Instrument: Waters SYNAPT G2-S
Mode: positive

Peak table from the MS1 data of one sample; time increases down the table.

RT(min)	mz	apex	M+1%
2.60	430.384	6.5e2	-
2.60	689.523	6.1e2	-
2.60	510.306	5.8e2	-
2.63	684.193	2.8e4	65
2.63	364.315	1.6e3	-
2.63	200.141	1.4e3	-
2.63	625.361	8.2e2	-
2.63	366.405	6.3e2	-
2.63	530.521	6.0e2	-
2.66	288.084	2.1e3	-
2.66	551.495	1.3e3	-
2.66	174.126	1.2e3	-
2.66	200.234	1.1e3	-
2.66	198.157	7.6e2	-
2.66	192.137	6.4e2	-
2.66	675.504	5.2e2	-
2.66	761.580	4.9e2	-
2.66	356.066	4.6e2	-
2.71	486.496	1.6e4	32
2.71	386.119	3.5e3	-
2.71	762.207	3.4e3	34
2.71	178.132	1.2e3	-
2.71	352.209	1.1e3	-
2.71	565.510	7.0e2	-
2.71	332.109	6.9e2	-
2.71	787.241	6.2e2	-
2.71	253.044	4.8e2	-
2.71	614.477	4.8e2	-
2.71	645.494	4.6e2	-
2.75	758.210	2.5e4	71
2.75	302.099	1.5e3	-
2.75	668.610	7.9e2	-
2.75	703.540	5.4e2	-
2.75	394.436	5.2e2	-
2.75	717.550	4.8e2	-
2.75	229.048	4.6e2	-
2.78	231.063	3.8e3	-
2.78	344.109	1.3e3	-
2.78	705.501	7.4e2	-
2.78	390.303	5.7e2	-
2.78	684.566	4.7e2	-
2.82	353.274	1.4e3	35
2.82	330.093	8.1e2	-
2.82	316.082	6.6e2	-
2.82	370.146	4.6e2	-
2.84	287.088	2.4e3	-
2.84	170.127	1.2e3	-
2.84	613.169	7.3e2	-
2.84	343.146	7.0e2	-
2.88	111.090	9.5e2	-
2.88	764.207	4.9e2	-
2.88	514.527	2.6e4	38
2.88	315.083	2.0e3	-
2.88	509.424	1.7e3	-
2.88	413.260	1.3e3	-
2.88	510.430	9.8e2	-
2.88	751.220	9.6e2	46
2.88	414.161	7.5e2	-
2.88	860.257	6.5e2	-
2.88	277.245	6.0e2	-
2.88	232.064	5.6e2	-
2.88	703.535	5.3e2	-
2.88	402.093	4.9e2	-
2.88	469.325	4.7e2	-
2.88	339.260	4.7e2	-
2.88	503.105	4.6e2	-
2.93	832.228	1.9e4	72
2.93	307.048	1.1e3	-
2.93	368.420	9.2e2	-
2.93	911.233	8.5e2	-
2.93	328.152	8.2e2	-
2.93	385.123	7.8e2	-
2.93	705.487	7.7e2	-
2.93	422.189	6.2e2	-
2.93	422.465	6.0e2	-
2.93	390.309	5.6e2	-
2.93	269.200	5.4e2	-
2.93	325.242	4.6e2	-
2.93	477.082	4.6e2	-
2.97	367.290	1.3e3	-
2.99	280.092	1.3e3	-
2.99	437.091	1.2e3	-
2.99	140.000	1.2e3	-
2.99	542.558	9.3e2	-
2.99	441.290	6.4e2	-
2.99	696.635	6.3e2	-
2.99	339.119	5.9e2	-
3.02	98.974	5.1e3	-
3.02	384.214	1.8e3	-
3.02	329.029	6.3e2	-
3.02	342.168	5.3e2	-
3.06	911.241	1.2e3	40
3.06	983.278	6.1e2	-
3.06	588.500	5.8e2	-
3.07	400.135	1.1e3	-
3.07	399.237	5.5e2	-
3.09	906.246	1.3e4	-
3.09	909.244	5.4e3	-
3.09	247.028	1.5e3	-
3.09	204.982	1.3e3	-
